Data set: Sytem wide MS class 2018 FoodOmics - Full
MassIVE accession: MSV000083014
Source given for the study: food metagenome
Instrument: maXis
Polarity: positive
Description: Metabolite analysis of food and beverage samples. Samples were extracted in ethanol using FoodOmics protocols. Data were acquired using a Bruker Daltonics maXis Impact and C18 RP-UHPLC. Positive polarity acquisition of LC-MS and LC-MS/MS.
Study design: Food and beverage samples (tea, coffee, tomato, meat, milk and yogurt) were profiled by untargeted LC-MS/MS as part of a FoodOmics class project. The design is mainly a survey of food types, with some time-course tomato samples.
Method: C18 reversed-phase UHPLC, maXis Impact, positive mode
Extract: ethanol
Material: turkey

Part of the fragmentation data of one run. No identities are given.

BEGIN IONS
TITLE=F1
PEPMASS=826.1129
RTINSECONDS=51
622.0309 100
188.0720 29
623.0315 17
205.0972 9
189.0738 6
203.0509 4
624.0287 3
END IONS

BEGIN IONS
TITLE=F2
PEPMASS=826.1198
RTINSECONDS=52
622.0295 100
188.0708 26
623.0312 19
205.0981 12
189.0733 3
203.0518 3
END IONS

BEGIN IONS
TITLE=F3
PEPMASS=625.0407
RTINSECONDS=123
622.0288 100
623.0318 18
540.0063 12
477.9904 4
558.0169 4
393.9714 3
475.9942 2
455.9879 2
END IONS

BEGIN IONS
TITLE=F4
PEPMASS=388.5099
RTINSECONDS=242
205.1314 100
178.1199 17
206.1351 16
196.1299 2
END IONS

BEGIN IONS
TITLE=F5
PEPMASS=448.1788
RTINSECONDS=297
448.1805 100
376.1568 35
332.0940 27
402.1736 25
330.1516 19
377.1529 11
334.1078 10
271.1656 7
403.1779 7
333.1064 7
END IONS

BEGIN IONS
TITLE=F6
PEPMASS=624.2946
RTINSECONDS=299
622.0285 100
540.0052 12
477.9896 5
558.0150 5
393.9703 3
475.9934 3
455.9875 3
END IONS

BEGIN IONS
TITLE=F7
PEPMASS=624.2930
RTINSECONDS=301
622.0287 100
540.0057 11
477.9889 4
558.0170 4
393.9719 3
475.9923 2
END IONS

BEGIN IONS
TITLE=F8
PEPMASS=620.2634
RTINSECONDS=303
540.0061 100
477.9893 38
558.0179 37
475.9943 20
393.9718 20
455.9883 17
413.9753 13
415.9734 12
541.0084 12
331.9537 11
END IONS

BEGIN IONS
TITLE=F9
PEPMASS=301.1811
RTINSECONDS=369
231.1016 100
189.0543 16
232.1053 16
301.1829 10
245.1211 8
216.0768 8
217.0828 6
283.1685 5
213.0901 4
203.0672 4
END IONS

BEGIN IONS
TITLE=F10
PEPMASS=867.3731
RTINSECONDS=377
453.1690 100
454.1728 30
455.1676 14
437.1902 4
456.1722 3
END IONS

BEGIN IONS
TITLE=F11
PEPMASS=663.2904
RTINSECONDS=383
337.2747 100
338.2779 25
155.0114 16
234.9786 8
229.0435 7
291.0046 6
247.0574 6
263.2320 6
END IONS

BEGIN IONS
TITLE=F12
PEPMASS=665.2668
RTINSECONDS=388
286.9916 100
665.2648 44
305.0049 14
337.2733 12
485.2083 6
287.9961 6
503.2310 5
END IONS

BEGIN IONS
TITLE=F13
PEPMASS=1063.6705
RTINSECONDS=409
520.3405 100
544.3404 94
184.0739 34
545.3434 30
521.3440 29
1063.6726 27
542.3224 26
104.1077 21
483.2493 12
543.3256 8
END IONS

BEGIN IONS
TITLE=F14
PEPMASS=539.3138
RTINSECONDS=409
184.0738 100
483.2491 56
104.1076 36
146.9823 10
484.2526 10
337.2750 8
125.0003 8
526.3293 6
86.0975 6
258.1109 3
END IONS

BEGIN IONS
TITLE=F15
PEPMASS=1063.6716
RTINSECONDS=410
520.3413 100
542.3225 92
544.3406 81
483.2500 38
104.1077 35
184.0738 34
521.3425 30
545.3416 25
543.3248 22
1063.6713 21
END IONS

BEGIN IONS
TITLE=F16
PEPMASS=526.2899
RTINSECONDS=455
465.2347 100
184.0737 66
526.2869 58
167.9804 19
466.2385 16
124.9393 7
483.2462 6
185.0767 5
185.9930 4
524.3884 3
END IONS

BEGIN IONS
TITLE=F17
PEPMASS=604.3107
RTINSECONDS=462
487.2832 100
546.3541 56
184.0743 36
488.2833 24
341.3011 19
END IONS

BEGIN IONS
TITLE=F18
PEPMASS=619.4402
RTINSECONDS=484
619.4406 100
540.0047 76
477.9882 30
558.0150 27
184.0719 18
393.9700 14
475.9955 13
455.9883 12
415.9717 10
413.9809 10
END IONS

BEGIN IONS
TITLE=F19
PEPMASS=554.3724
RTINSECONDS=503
554.3726 100
184.0752 5
299.1976 5
340.3239 3
128.9544 2
END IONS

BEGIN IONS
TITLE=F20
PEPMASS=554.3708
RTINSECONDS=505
554.3723 100
END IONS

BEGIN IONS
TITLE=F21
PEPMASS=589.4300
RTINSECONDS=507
589.4302 100
587.5495 26
END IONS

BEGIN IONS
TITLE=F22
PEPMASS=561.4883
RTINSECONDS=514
263.2373 100
245.2270 84
561.4866 79
109.1018 64
95.0865 51
133.1024 48
147.1179 48
97.1021 47
175.1497 40
83.0864 38
END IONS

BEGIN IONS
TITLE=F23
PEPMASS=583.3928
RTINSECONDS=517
583.3933 100
END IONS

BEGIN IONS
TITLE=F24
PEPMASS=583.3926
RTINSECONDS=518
583.3936 100
END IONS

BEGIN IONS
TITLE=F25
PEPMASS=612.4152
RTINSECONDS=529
612.4136 100
END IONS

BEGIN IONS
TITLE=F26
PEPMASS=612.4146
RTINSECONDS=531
612.4143 100
END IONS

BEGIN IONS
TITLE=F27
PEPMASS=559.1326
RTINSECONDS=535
559.1332 100
517.3266 2
END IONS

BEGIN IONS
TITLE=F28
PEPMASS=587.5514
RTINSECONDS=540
587.5510 100
305.2473 14
306.2764 6
558.0104 4
327.2306 3
307.2782 2
END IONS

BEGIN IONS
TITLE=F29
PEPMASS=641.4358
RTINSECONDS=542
641.4366 100
311.2955 1
END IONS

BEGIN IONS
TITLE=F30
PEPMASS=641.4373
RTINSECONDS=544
641.4378 100
END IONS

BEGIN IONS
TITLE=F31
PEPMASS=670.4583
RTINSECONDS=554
670.4570 100
670.3955 3
END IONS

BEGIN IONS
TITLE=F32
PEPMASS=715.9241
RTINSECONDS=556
184.0739 100
264.2693 57
204.0879 43
186.0757 26
520.5096 19
144.0669 14
265.2742 13
138.0551 13
521.5129 12
282.2789 9
END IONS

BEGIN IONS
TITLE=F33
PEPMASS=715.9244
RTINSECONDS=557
184.0753 100
264.2693 49
204.0865 32
186.0773 22
520.5107 18
144.0664 17
126.0567 12
282.2820 11
265.2722 10
138.0550 8
END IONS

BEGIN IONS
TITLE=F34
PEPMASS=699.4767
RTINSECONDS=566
699.4812 100
END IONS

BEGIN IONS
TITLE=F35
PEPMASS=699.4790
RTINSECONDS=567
699.4778 100
226.9550 2
184.0770 2
END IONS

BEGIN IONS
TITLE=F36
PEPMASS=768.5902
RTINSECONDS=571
184.0755 100
709.5140 38
768.5884 37
707.5013 28
146.9819 25
766.5690 20
708.5069 18
563.5407 13
710.5237 10
583.5046 8
END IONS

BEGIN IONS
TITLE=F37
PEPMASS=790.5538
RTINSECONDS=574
184.0734 100
605.5522 28
603.5414 11
606.5577 8
185.0781 7
788.5415 7
734.5195 5
604.5375 4
733.5146 4
607.5595 4
END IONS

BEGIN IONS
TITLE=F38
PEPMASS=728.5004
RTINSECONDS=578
728.4999 100
339.2825 3
184.0778 3
135.0028 3
END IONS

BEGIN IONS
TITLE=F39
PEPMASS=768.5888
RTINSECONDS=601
184.0744 100
709.5185 57
768.5909 48
146.9821 38
710.5197 30
766.5735 18
563.5433 15
707.4907 13
564.5475 12
708.5004 10
END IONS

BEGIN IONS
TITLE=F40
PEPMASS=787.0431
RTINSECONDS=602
184.0743 100
787.0444 56
605.5521 9
784.4941 5
125.0015 5
604.5405 4
185.0773 4
600.5632 3
603.5308 3
END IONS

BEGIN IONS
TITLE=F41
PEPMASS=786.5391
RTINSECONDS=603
184.0740 100
786.5412 60
185.0759 11
605.5524 8
603.5350 5
599.5589 5
146.9838 4
784.4813 4
643.4787 3
783.5807 3
END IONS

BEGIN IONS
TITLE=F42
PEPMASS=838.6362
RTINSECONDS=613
184.0731 100
768.5919 15
776.5931 11
652.6004 9
838.6426 9
769.5858 9
709.5229 9
185.0757 6
835.6678 6
710.5249 5
END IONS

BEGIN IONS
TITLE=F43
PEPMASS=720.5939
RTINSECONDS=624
184.0734 100
185.0761 11
720.5862 7
184.8915 5
END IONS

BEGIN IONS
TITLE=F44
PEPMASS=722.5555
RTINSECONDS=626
184.0744 100
722.5558 92
226.9541 14
720.5903 9
185.0788 6
216.9222 6
655.4866 5
END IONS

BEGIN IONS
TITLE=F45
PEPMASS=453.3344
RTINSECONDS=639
187.0373 100
453.3356 14
188.0397 12
182.8905 3
END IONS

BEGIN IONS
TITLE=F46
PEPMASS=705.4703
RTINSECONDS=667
637.4819 100
638.4857 44
639.4897 12
200.9523 8
226.9542 6
317.8761 4
216.9234 4
640.4850 3
90.9768 3
END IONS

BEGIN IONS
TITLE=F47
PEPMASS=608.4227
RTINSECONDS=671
608.4214 100
200.9515 18
226.9500 5
END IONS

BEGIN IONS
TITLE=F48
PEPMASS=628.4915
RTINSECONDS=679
560.5035 100
561.5065 36
562.5082 10
226.9538 4
158.9649 4
317.8792 2
END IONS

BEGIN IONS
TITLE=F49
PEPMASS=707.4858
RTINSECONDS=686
639.4977 100
640.5013 53
641.5036 11
325.2135 4
END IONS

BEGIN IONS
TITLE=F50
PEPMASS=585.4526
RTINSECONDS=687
585.4525 100
582.9049 4
582.4072 3
195.9681 3
529.3928 3
583.4149 3
END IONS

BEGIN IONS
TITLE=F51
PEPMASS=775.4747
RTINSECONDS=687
639.4965 100
640.5012 42
641.5050 12
613.4810 3
END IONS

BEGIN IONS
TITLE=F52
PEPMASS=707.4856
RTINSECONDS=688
639.4984 100
640.5010 46
641.5039 11
90.9784 2
END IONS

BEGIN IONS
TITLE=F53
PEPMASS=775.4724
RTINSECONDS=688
639.4972 100
640.5004 45
641.5031 15
END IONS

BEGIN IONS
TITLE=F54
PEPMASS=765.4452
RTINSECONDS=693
639.4969 100
640.4993 45
641.5083 11
END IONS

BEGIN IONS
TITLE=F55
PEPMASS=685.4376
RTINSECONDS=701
685.4374 100
END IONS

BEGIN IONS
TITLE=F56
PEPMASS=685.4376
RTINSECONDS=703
685.4377 100
END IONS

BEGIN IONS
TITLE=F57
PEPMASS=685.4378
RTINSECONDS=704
685.4380 100
END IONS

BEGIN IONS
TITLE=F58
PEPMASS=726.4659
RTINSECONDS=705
685.4378 100
686.4412 52
687.4443 11
END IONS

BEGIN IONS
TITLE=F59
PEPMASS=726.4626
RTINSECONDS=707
685.4392 100
686.4404 48
687.4466 10
226.9509 3
END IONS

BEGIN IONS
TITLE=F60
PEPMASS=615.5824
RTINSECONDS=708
615.5825 100
613.4910 2
END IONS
